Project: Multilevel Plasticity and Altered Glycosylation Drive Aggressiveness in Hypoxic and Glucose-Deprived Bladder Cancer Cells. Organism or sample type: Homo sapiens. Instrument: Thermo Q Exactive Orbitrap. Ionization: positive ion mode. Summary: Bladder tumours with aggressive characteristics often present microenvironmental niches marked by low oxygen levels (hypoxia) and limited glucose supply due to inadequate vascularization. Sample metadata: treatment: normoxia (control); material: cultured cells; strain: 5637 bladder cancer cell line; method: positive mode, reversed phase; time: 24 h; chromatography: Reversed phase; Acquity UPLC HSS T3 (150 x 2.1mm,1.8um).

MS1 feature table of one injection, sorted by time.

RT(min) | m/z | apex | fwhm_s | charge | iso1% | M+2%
0.99 | 211.9406 | 2.9e5 | 23 | - | - | -
0.99 | 169.0059 | 1.7e5 | 10 | - | - | -
0.99 | 125.0392 | 1.6e5 | 9 | - | - | -
0.99 | 203.0068 | 1.6e5 | 12 | - | - | -
0.99 | 156.0236 | 1.5e5 | 9 | - | - | -
0.99 | 121.0282 | 1.5e5 | 22 | - | - | -
0.99 | 170.9611 | 1.4e5 | 14 | - | - | -
0.99 | 90.0088 | 1.3e5 | 9 | - | - | -
0.99 | 191.9347 | 1.3e5 | 13 | - | - | -
0.99 | 229.9746 | 1.3e5 | 10 | - | - | -
0.99 | 129.9347 | 1.1e5 | 25 | - | - | -
0.99 | 157.0553 | 1.0e5 | 6 | - | - | -
0.99 | 171.0994 | 8.2e4 | 22 | - | - | -
0.99 | 115.9635 | 7.8e4 | 8 | - | - | -
0.99 | 225.1096 | 7.8e4 | 9 | - | - | -
0.99 | 111.0396 | 7.7e4 | 9 | - | - | -
0.99 | 114.0404 | 6.9e4 | 6 | - | - | -
0.99 | 160.5266 | 6.0e4 | 9 | - | - | -
1.01 | 170.0126 | 1.9e5 | 9 | - | - | -
1.01 | 116.0291 | 1.9e5 | 14 | - | - | -
1.01 | 86.0264 | 1.7e5 | 12 | - | - | -
1.01 | 126.9826 | 1.6e5 | 12 | - | - | -
1.01 | 136.0347 | 1.5e5 | 12 | - | - | -
1.01 | 211.0390 | 1.5e5 | 9 | - | - | -
1.01 | 104.9638 | 1.5e5 | 16 | - | - | -
1.01 | 135.0030 | 1.5e5 | 9 | - | - | -
1.01 | 110.5222 | 1.2e5 | 12 | - | - | -
1.01 | 188.0231 | 1.1e5 | 8 | - | - | -
1.01 | 227.0112 | 1.1e5 | 8 | - | - | -
1.01 | 141.0325 | 1.0e5 | 13 | - | - | -
1.01 | 283.9423 | 8.3e4 | 8 | - | - | -
1.01 | 109.0228 | 7.8e4 | 9 | - | - | -
1.01 | 168.9827 | 5.8e4 | 8 | - | - | -
1.03 | 94.0457 | 2.7e5 | 12 | - | - | -
1.03 | 153.9934 | 2.3e5 | 12 | - | - | -
1.03 | 173.9850 | 1.9e5 | 22 | - | - | -
1.03 | 151.0183 | 7.5e4 | 9 | - | - | -
1.05 | 99.0142 | 3.5e5 | 7 | - | - | -
1.05 | 97.9919 | 2.7e5 | 16 | - | - | -
1.05 | 109.5221 | 2.5e5 | 12 | - | - | -
1.05 | 93.0133 | 2.5e5 | 13 | - | - | -
1.05 | 151.9375 | 2.0e5 | 26 | - | - | -
1.05 | 90.0091 | 1.9e5 | 8 | - | - | -
1.05 | 157.0835 | 1.8e5 | 23 | - | - | -
1.05 | 152.9950 | 1.6e5 | 13 | - | - | -
1.05 | 116.9863 | 1.5e5 | 41 | - | - | -
1.05 | 299.9144 | 1.4e5 | 16 | - | - | -
1.05 | 149.0186 | 1.1e5 | 13 | - | - | -
1.05 | 130.9770 | 8.8e4 | 17 | - | - | -
1.05 | 139.5312 | 7.0e4 | 9 | - | - | -
1.05 | 212.0165 | 5.6e4 | 7 | - | - | -
1.05 | 220.9678 | 4.8e4 | 8 | - | - | -
1.07 | 97.5150 | 3.0e5 | 16 | - | - | -
1.07 | 77.9994 | 9.9e4 | 10 | - | - | -
1.07 | 142.0349 | 8.5e4 | 9 | - | - | -
1.07 | 199.9754 | 8.4e4 | 14 | - | - | -
1.07 | 112.9788 | 8.1e4 | 12 | - | - | -
1.07 | 147.0345 | 7.0e4 | 5 | - | - | -
1.07 | 153.0329 | 6.9e4 | 14 | - | - | -
1.07 | 268.0257 | 6.6e4 | 12 | - | - | -
1.07 | 167.9820 | 6.2e4 | 9 | - | - | -
1.09 | 122.0196 | 2.5e5 | 19 | - | - | -
1.09 | 88.5098 | 1.6e5 | 12 | - | - | -
1.09 | 113.9589 | 9.4e4 | 22 | - | - | -
1.09 | 158.9979 | 9.4e4 | 12 | - | - | -
1.09 | 197.0010 | 8.2e4 | 13 | - | - | -
1.09 | 113.9608 | 7.9e4 | 13 | - | - | -
1.09 | 191.1039 | 7.0e4 | 13 | - | - | -
1.09 | 261.8876 | 6.0e4 | 8 | - | - | -
1.11 | 186.0087 | 2.3e5 | 12 | - | - | -
1.11 | 222.9598 | 1.1e5 | 10 | - | - | -
1.11 | 154.9776 | 8.3e4 | 16 | - | - | -
1.11 | 236.0342 | 7.0e4 | 10 | - | - | -
1.11 | 99.5129 | 6.3e4 | 7 | - | - | -
1.11 | 90.0920 | 6.3e4 | 18 | - | - | -
1.11 | 231.9710 | 6.2e4 | 14 | - | - | -
1.11 | 218.0506 | 6.1e4 | 14 | - | - | -
1.11 | 158.0126 | 5.9e4 | 12 | - | - | -
1.11 | 233.0208 | 5.7e4 | 8 | - | - | -
1.14 | 162.9927 | 2.0e5 | 16 | - | - | -
1.14 | 175.9419 | 1.2e5 | 9 | - | - | -
1.14 | 87.0047 | 1.1e5 | 113 | - | - | -
1.14 | 215.1253 | 7.8e4 | 14 | - | - | -
1.14 | 142.9666 | 7.7e4 | 17 | - | - | -
1.14 | 120.0165 | 7.6e4 | 14 | - | - | -
1.14 | 128.9117 | 7.5e4 | 10 | - | - | -
1.14 | 264.0291 | 7.3e4 | 10 | - | - | -
1.14 | 161.0389 | 6.9e4 | 52 | - | - | -
1.16 | 186.9927 | 2.4e5 | 14 | - | - | -
1.16 | 129.9515 | 2.0e5 | 17 | - | - | -
1.16 | 214.0030 | 8.5e4 | 17 | - | - | -
1.16 | 283.9980 | 6.5e4 | 14 | - | - | -
1.18 | 154.9417 | 3.0e5 | 25 | - | - | -
1.18 | 133.1013 | 1.7e5 | 32 | - | - | -
1.18 | 131.9700 | 1.6e5 | 50 | - | - | -
1.18 | 145.9662 | 1.5e5 | 59 | - | - | -
1.18 | 294.8628 | 1.4e5 | 10 | - | - | -
1.18 | 170.9816 | 1.4e5 | 13 | - | - | -
1.18 | 252.9797 | 8.1e4 | 10 | - | - | -
1.18 | 144.9662 | 8.1e4 | 8 | - | - | -
